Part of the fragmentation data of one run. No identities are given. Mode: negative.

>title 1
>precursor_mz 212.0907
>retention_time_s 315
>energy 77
mz  height [%]
61.9885  44
96.7836  8
109.9453  8
130.0876  100
$$$$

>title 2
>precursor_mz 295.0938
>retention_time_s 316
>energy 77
mz  height [%]
59.0140  19
63.0823  14
78.9805  16
137.1044  100
$$$$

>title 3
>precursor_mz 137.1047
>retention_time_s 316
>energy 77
mz  height [%]
90.0961  1
137.1048  100
$$$$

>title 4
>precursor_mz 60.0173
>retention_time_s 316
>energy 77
mz  height [%]
60.0173  100
$$$$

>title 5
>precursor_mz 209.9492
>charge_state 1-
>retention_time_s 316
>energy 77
mz  height [%]
61.9885  100
168.0694  3
202.1694  3
209.9485  16
$$$$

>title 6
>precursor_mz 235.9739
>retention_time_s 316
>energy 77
mz  height [%]
52.9635  7
59.0139  100
82.0547  9
92.9834  9
192.1157  10
$$$$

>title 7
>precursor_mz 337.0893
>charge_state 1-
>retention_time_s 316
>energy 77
mz  height [%]
50.5196  45
61.6406  52
61.9886  100
79.9574  45
162.4908  60
176.1989  44
195.6252  57
$$$$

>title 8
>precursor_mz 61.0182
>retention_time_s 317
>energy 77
mz  height [%]
61.0182  100
$$$$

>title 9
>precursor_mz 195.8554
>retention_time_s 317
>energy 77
mz  height [%]
61.9885  100
71.9916  3
171.1066  3
183.8045  4
$$$$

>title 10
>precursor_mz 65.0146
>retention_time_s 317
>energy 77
mz  height [%]
65.0146  100
$$$$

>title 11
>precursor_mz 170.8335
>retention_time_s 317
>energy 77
mz  height [%]
126.8520  5
154.0680  5
170.8338  100
$$$$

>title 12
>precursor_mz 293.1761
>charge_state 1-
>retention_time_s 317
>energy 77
mz  height [%]
63.9006  3
71.0140  8
118.9668  4
148.1329  3
192.1157  4
220.1470  49
221.1551  100
236.1058  54
293.1799  4
$$$$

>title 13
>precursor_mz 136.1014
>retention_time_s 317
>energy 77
mz  height [%]
46.5266  3
113.4905  2
136.1011  100
$$$$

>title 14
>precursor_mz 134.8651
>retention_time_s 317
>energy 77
mz  height [%]
99.9262  2
134.8656  100
$$$$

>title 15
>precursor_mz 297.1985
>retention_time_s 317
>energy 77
mz  height [%]
51.4244  8
62.7869  8
72.8834  8
105.6970  8
118.2796  8
137.1046  100
$$$$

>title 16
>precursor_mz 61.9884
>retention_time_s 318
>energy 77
mz  height [%]
45.9935  6
61.9885  100
$$$$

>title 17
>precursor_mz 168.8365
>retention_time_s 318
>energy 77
mz  height [%]
81.4395  12
107.5895  11
129.1903  12
152.0622  20
168.8363  100
$$$$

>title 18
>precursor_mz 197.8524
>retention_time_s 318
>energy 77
mz  height [%]
45.9936  7
54.6746  3
61.9885  100
133.2891  3
155.3853  3
173.7099  3
$$$$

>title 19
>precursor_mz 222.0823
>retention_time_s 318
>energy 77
mz  height [%]
61.9885  100
69.0963  7
123.9017  48
143.8499  9
212.9855  7
214.1785  7
$$$$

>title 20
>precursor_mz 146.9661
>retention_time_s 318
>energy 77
mz  height [%]
45.9935  3
61.9885  100
$$$$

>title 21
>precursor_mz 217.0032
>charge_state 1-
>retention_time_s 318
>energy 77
mz  height [%]
50.9594  2
59.0139  100
174.9925  29
211.2604  3
217.0037  7
$$$$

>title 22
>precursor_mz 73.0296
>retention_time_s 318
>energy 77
mz  height [%]
50.4561  3
73.0296  100
$$$$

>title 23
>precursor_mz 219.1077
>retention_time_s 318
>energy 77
mz  height [%]
49.8816  4
59.0139  9
62.5200  3
107.7520  3
137.1047  100
$$$$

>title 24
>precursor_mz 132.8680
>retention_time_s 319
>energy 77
mz  height [%]
42.2923  2
43.0692  2
43.8713  2
60.1885  2
63.2896  2
76.3521  2
132.8681  100
$$$$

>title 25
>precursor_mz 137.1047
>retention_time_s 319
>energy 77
mz  height [%]
90.0959  1
137.1048  100
$$$$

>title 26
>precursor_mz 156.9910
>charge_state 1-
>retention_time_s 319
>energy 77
mz  height [%]
54.2625  7
59.0139  100
63.5255  7
136.5188  7
$$$$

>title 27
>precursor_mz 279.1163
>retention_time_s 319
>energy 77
mz  height [%]
77.8778  14
101.0289  14
137.1047  100
248.9944  12
$$$$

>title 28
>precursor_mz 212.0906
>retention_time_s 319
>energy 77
mz  height [%]
61.9883  66
77.0494  12
114.0091  11
130.0877  100
$$$$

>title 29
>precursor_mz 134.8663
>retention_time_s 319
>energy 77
mz  height [%]
72.6476  2
134.8656  100
$$$$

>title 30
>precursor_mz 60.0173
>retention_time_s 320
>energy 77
mz  height [%]
60.0173  100
$$$$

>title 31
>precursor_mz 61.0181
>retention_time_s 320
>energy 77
mz  height [%]
61.0182  100
$$$$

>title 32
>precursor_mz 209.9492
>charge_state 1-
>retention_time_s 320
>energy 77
mz  height [%]
50.9638  2
51.1827  3
59.0995  3
61.9885  100
65.4446  2
95.2868  3
108.5747  2
110.3534  3
138.8019  2
209.9495  13
$$$$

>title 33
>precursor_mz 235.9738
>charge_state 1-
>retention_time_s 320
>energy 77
mz  height [%]
59.0139  100
88.8634  10
177.0925  11
191.9843  13
$$$$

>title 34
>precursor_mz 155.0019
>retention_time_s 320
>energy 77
mz  height [%]
46.0254  95
91.1241  100
96.1171  84
$$$$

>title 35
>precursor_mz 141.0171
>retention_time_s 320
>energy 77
mz  height [%]
59.0139  100
$$$$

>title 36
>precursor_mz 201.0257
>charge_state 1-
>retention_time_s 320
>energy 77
mz  height [%]
59.0139  100
61.9884  3
157.0359  5
201.0260  4
$$$$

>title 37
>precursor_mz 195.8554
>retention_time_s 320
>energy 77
mz  height [%]
45.9935  3
61.9884  100
109.1260  3
130.8371  3
$$$$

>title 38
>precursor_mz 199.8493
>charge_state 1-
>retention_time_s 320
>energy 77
mz  height [%]
45.9935  4
61.9885  100
75.0209  4
94.0855  3
150.0424  3
$$$$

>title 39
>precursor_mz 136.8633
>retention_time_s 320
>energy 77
mz  height [%]
46.0016  23
90.0960  37
136.8631  100
$$$$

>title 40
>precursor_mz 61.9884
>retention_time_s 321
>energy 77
mz  height [%]
45.9935  7
61.9884  100
$$$$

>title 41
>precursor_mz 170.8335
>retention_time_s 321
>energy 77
mz  height [%]
45.7817  7
60.2088  6
149.5562  5
170.8332  100
$$$$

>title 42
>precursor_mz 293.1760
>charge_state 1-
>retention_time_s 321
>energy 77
mz  height [%]
192.1158  10
220.1466  63
221.1547  100
236.1056  57
$$$$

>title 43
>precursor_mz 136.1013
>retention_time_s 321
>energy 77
mz  height [%]
73.1476  4
73.9371  5
90.7619  5
99.9862  6
112.2442  5
136.1011  100
$$$$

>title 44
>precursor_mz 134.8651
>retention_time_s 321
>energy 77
mz  height [%]
42.4111  2
55.3924  2
66.4744  2
85.2433  2
99.9266  2
134.8656  100
$$$$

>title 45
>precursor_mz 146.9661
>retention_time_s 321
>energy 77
mz  height [%]
45.9936  3
61.9885  100
$$$$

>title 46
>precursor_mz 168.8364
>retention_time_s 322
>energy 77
mz  height [%]
45.8705  10
47.6322  9
52.6300  9
56.2911  8
56.3096  9
83.8582  9
89.6008  8
122.3384  8
138.5080  9
166.2340  10
168.8364  100
$$$$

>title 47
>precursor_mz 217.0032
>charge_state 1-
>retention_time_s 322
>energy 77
mz  height [%]
49.2601  2
59.0139  100
61.3869  3
81.6727  3
91.4482  3
123.6213  2
129.7181  2
174.9928  26
217.0028  7
$$$$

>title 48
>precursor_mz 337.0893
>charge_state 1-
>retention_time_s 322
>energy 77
mz  height [%]
58.0591  77
61.9887  100
65.0240  96
102.0654  87
113.9906  80
$$$$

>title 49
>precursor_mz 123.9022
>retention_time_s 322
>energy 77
mz  height [%]
94.0290  8
103.8834  7
108.0361  7
123.9022  100
$$$$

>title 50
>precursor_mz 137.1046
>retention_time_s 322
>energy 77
mz  height [%]
90.0958  1
137.1047  100
$$$$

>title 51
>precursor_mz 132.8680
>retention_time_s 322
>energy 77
mz  height [%]
69.9023  2
86.9316  2
129.9600  2
132.8681  100
$$$$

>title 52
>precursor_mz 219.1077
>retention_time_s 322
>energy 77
mz  height [%]
55.6269  5
59.0137  8
84.0450  5
95.2302  4
137.1046  100
$$$$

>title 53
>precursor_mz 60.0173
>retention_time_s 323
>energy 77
mz  height [%]
60.0173  100
$$$$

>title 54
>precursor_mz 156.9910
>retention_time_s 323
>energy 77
mz  height [%]
59.0139  100
70.4302  7
83.5799  7
108.3101  9
112.9227  8
120.4473  6
128.2079  7
137.1717  7
$$$$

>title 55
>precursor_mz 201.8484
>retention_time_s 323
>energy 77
mz  height [%]
59.0139  84
60.0174  12
61.9884  100
178.0090  6
$$$$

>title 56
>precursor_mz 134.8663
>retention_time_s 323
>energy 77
mz  height [%]
49.6663  2
60.2733  2
67.6350  2
134.8656  100
$$$$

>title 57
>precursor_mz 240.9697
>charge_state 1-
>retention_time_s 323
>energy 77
mz  height [%]
59.0140  100
80.3315  13
92.5915  15
151.6704  13
157.9909  12
$$$$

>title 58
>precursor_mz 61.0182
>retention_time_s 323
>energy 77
mz  height [%]
61.0182  100
$$$$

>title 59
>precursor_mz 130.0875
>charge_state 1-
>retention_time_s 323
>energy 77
mz  height [%]
48.3285  1
130.0875  100
$$$$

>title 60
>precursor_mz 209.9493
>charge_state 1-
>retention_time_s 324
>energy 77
mz  height [%]
59.9086  2
61.9884  100
71.0802  2
153.1155  2
209.9498  10
$$$$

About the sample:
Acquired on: Thermo Orbitrap Exploris 240
Run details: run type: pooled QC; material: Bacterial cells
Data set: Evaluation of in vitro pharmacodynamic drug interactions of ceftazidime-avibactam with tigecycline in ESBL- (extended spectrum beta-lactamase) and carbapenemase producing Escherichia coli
